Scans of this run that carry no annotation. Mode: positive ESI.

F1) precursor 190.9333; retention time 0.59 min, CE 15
strong (>30%): 107.0506 132.9042
medium (5-30%): 103.0948 108.0816 133.9012 133.9157 134.8897 142.9272 150.9135 152.9041 153.9085 168.9268 172.9871
weak (<5%): 168.9451

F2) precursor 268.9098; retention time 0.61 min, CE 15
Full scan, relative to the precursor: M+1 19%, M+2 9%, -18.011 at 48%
strong (>30%): 113.8703 117.8756 132.9041 135.0006 136.0621 175.8818 210.8798 234.8483
medium (5-30%): 122.0003 128.0654 140.8718 151.8907 181.0618 190.8900 192.8675 192.8743 198.1223 201.0455 208.8843 227.8863 228.8954 229.8915 238.1765 262.0196

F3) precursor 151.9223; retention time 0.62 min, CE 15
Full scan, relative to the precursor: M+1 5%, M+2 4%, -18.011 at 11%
strong (>30%): 112.0501 122.1587 133.0784

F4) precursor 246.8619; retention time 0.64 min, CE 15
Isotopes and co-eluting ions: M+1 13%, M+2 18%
strong (>30%): 107.0886 112.9412 115.0561 115.8845 124.0974 128.8697 130.8730 134.8968 149.0587 156.8736 166.9350 167.9175 169.9803 176.1006 188.1526 205.1181 228.0670 229.9720 230.1004 237.7398
medium (5-30%): 171.9267 195.2198 236.0729

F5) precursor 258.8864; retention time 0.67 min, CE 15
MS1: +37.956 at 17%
strong (>30%): 125.0004 125.0169 151.0182 154.8971 178.9477 214.8861 225.8731

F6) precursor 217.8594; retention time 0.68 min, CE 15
strong (>30%): 125.0704 128.0580 128.0630 130.0665 133.0595 144.0923 160.1136

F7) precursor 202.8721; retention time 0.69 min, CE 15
strong (>30%): 112.1116 144.0844 158.9505
medium (5-30%): 131.0593 156.1016

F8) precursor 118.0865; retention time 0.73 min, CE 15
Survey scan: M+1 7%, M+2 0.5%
strong (>30%): 109.6020 118.0870

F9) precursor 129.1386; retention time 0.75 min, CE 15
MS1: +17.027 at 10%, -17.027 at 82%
strong (>30%): 100.1123 117.9250

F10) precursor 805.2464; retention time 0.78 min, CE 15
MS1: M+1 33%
strong (>30%): 347.6670 802.3329 805.2423
medium (5-30%): 257.0747 289.0815 305.7127 329.1242 356.1118 365.0926 376.4421 391.4254 401.1101 429.1371 442.2239 455.5321 459.0374 470.0088 485.4222 501.1557 521.1551 539.1460 547.1663 564.9839 566.5839 581.2925 590.2968 611.5480 647.1717 669.0870 676.1998 678.2187 706.3729 715.3182 742.8145 761.6199 787.9470

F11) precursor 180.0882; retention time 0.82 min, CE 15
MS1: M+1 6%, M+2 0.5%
strong (>30%): 134.9955 135.0841 148.0208

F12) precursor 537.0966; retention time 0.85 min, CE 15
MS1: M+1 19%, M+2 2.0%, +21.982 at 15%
strong (>30%): 136.0619
medium (5-30%): 137.0640 142.0871 177.0329 231.0434 261.1262 293.0986 410.0236 428.0340 437.1505 438.1519 507.9996
weak (<5%): 130.0507 131.0452 330.0580

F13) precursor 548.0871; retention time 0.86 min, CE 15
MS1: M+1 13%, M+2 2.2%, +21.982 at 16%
strong (>30%): 136.0625 334.0309 437.1515
medium (5-30%): 137.0657 176.9960 177.0323 181.0618 200.9326 214.0723 293.0979 296.9527 312.0469 314.9606 314.9668 315.0843 330.0597 347.0816 357.0634 413.0559 428.0357 432.0098 459.1358 486.1054
weak (<5%): 142.0870 184.0961 185.0390 288.0652 315.0773 459.1278 525.1425

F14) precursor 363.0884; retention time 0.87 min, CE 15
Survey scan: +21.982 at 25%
strong (>30%): 146.0641
medium (5-30%): 128.0403

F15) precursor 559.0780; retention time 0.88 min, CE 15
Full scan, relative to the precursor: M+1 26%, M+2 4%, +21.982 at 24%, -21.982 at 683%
strong (>30%): 136.0623
medium (5-30%): 124.9362 124.9451 129.0564 130.0527 159.0618 175.0540 200.9321 214.0703 259.1030 259.1135 260.1205 261.1273 312.0458 314.9639 330.0539 330.0635 333.0959 334.0291 417.0306 417.1639 428.0360 429.0304 450.0243 459.1277 486.1060 508.0018 519.2309
weak (<5%): 314.9567 315.0803 318.9293 339.0351 356.0161 390.1489 463.1639 508.0934

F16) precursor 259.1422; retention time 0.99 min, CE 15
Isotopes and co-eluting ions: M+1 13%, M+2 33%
strong (>30%): 101.9659 104.9740 114.9801 128.9949 129.9814 130.9905 132.0210 133.0068 140.0002 140.9954 143.0115 145.0094 145.0280 154.9987 157.0314 157.8979 174.8651 183.0476 187.0540 188.0148 195.0178 225.0428
medium (5-30%): 110.9639 111.8934 114.9756 121.0982 129.9044 135.0386 138.8673 145.9742 146.0158 149.0176 159.0475 179.2028 186.0689 201.8643

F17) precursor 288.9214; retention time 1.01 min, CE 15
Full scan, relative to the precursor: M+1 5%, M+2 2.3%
strong (>30%): 111.8925 127.9219 131.9047 133.9107 142.8880 144.8705 153.9191 156.8671 169.9650 173.8737 227.8812 255.9202 273.9529 274.1195
medium (5-30%): 128.8705 135.0771 157.8715 157.8970 165.0198 184.8605 190.1873 192.8754 202.8954 217.8376 224.9115 239.9978 247.0324 251.8281

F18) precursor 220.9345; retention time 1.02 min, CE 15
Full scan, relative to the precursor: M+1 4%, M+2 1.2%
strong (>30%): 113.9095 114.9060 123.0793 134.8990 137.9184 143.8958 150.0480 151.9167 160.9602 161.0582 164.1051 176.0578 202.8273

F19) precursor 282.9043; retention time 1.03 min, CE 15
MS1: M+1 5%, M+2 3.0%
strong (>30%): 139.0866 145.1213 163.8942 192.1427 192.8712 209.8680 209.8757 222.9181 229.1556 242.1179
medium (5-30%): 136.8785 173.8639 179.8888 194.9062 196.0481 198.9550 212.8711 213.1243 218.8952 221.9259 227.8851 267.8893

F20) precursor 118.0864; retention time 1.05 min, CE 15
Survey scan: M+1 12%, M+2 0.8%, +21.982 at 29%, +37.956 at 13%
strong (>30%): 105.5703 118.0852

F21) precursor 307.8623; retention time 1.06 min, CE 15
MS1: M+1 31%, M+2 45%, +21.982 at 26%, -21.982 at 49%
strong (>30%): 209.8730 210.8777 250.8964 268.9135
medium (5-30%): 118.9918 130.9905 146.0798 147.0181 147.9316 155.8815 159.0186 164.8750 165.8139 174.0852 185.8335 187.0542 188.8383 189.0298 190.0340 193.8948 196.8918 200.1744 204.8400 209.8976 211.8851 217.8487 222.9135 226.8831 227.8878 238.9899 249.9574 250.9023 252.9008 252.9642 255.0944 292.8842

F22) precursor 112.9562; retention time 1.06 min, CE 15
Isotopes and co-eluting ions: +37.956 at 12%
strong (>30%): 100.8764

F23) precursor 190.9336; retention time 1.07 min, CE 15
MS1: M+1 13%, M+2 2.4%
strong (>30%): 113.9656 116.9936 150.9128 151.9137 156.1366
medium (5-30%): 123.1190 132.9022 166.9603 171.0648

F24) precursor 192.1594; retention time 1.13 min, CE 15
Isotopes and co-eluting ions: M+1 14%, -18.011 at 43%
strong (>30%): 111.8951 116.1069 118.0657 132.9009 132.9137 134.8991 136.9346 150.9094 150.9158 151.9112
medium (5-30%): 134.9077 174.9979

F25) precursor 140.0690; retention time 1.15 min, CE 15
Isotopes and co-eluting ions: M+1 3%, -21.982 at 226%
strong (>30%): 101.9281 101.9611 122.9447

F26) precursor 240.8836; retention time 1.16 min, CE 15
strong (>30%): 111.8707 127.0958 132.9068 134.9090 136.9091 139.8890 149.9117 178.0717 190.9483 195.1341 226.8992
medium (5-30%): 110.9574 142.0311 154.9187 180.8647 182.9333

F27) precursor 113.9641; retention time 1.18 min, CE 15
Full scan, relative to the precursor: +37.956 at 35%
strong (>30%): 102.3240 105.7142

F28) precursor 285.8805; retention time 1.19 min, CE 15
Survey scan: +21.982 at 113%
strong (>30%): 142.8755 142.8880 188.8489 195.8888 209.8682 209.8752 222.9232 227.8813
medium (5-30%): 104.9933 109.0441 109.8962 114.8966 127.8647 135.1157 142.9270 155.8624 162.8772 177.8777 178.9096 186.1405 186.8784 187.8740 194.8698 200.9017 202.9510 205.8637 206.9247 209.7865 210.8754 211.8858 218.8921 219.1697 227.8885 229.8816 231.8986 249.9896

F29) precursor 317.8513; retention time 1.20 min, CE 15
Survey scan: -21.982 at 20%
strong (>30%): 127.8654 132.9015 144.9129 162.8716 170.9034 172.9612 182.9144 187.8876 188.8721 194.8798 194.8855 196.0548 204.8896 216.8914 233.8752 278.9277 309.3437
medium (5-30%): 112.0862 126.9179 129.8639 135.0499 145.8774 159.8856 172.8848 186.8748 193.8433 198.8023 213.8785 224.9100 229.8717 232.8942 237.9747 268.8444 276.9526 294.8873 301.0317

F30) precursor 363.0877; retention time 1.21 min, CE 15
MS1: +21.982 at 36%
strong (>30%): 146.0640
medium (5-30%): 124.9920 128.0406 132.8436 134.9401 145.0072 178.8907 180.9128 194.8729 200.8418 200.8674 203.0544 204.8318 208.9065 212.8935 218.8242 220.8332 231.0063 233.8318 236.9304 238.8918 245.8898 246.9160 247.8552 249.8748 257.8585 263.7971 266.8497 268.8369 280.8522 302.8063 319.8468 323.2249 340.9624 347.7599 355.7776

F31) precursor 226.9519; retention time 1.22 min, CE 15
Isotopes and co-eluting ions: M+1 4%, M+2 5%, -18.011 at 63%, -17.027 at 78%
strong (>30%): 132.9056
medium (5-30%): 112.9018 122.9677 146.9167 149.9093 150.9041 150.9128 152.8150 167.9192 169.9065 187.8714 192.9768 192.9859 210.9908 211.0582

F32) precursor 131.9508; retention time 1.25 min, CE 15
strong (>30%): 132.0482

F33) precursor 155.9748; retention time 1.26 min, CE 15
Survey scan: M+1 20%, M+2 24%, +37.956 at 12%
strong (>30%): 114.9521 115.1223 128.0780

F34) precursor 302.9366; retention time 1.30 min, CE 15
strong (>30%): 142.9559 163.8839 186.8820 187.8768 195.8838 209.8749 210.8704
medium (5-30%): 114.9781 128.8663 128.8730 144.8692 157.0277 157.8931 163.1938 169.0248 170.8793 172.8814 173.2170 174.9025 186.0689 186.8746 187.0694 188.8793 190.8805 195.8900 198.9003 203.8772 211.9030 212.8912 213.8226 215.9021 229.8716 234.8457 245.8944 246.8584 286.7786

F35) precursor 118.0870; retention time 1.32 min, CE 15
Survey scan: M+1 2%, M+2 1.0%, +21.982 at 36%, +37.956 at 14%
strong (>30%): 107.2376 118.0861

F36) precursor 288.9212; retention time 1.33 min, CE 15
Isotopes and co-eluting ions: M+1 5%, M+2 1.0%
strong (>30%): 102.9270 121.8820 126.8803 127.8639 128.8705 128.8937 129.8772 131.9076 142.8905 144.8686 162.9154 172.8607 182.1678 186.8762 186.8866 187.8876 190.0687 194.8760 199.9300 202.8730 202.8912 204.9021 210.8708 212.8712 214.8280 215.8279 228.8918 245.8944 247.0318 253.8532
medium (5-30%): 114.8788 129.1625 141.8663 187.8686 200.2146 208.2549

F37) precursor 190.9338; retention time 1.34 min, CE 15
strong (>30%): 107.9233 132.9035 134.8925 150.9113 153.0028
medium (5-30%): 150.9175

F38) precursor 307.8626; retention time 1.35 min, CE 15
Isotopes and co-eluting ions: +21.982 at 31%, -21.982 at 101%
strong (>30%): 209.8715 250.9009
medium (5-30%): 118.0115 122.9488 131.9965 140.9584 156.9080 158.9295 162.9404 164.8749 174.8548 178.8856 179.0853 183.8808 186.9584 187.1221 187.8538 189.8738 192.8645 193.8765 198.9040 205.8658 207.8739 209.8791 210.8671 210.8757 210.8829 211.8808 217.8440 220.8625 224.9106 225.8888 235.0833 251.9015 258.9517 268.9147

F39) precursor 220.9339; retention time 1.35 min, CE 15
strong (>30%): 111.8893 122.9526 132.9009 133.9107 138.9678 150.9135 151.9213 159.9738 180.9772
medium (5-30%): 120.9536 133.9177 144.8650

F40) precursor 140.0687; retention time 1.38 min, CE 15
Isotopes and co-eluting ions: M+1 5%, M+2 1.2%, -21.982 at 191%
strong (>30%): 104.3190

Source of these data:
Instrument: Waters SYNAPT G2-S
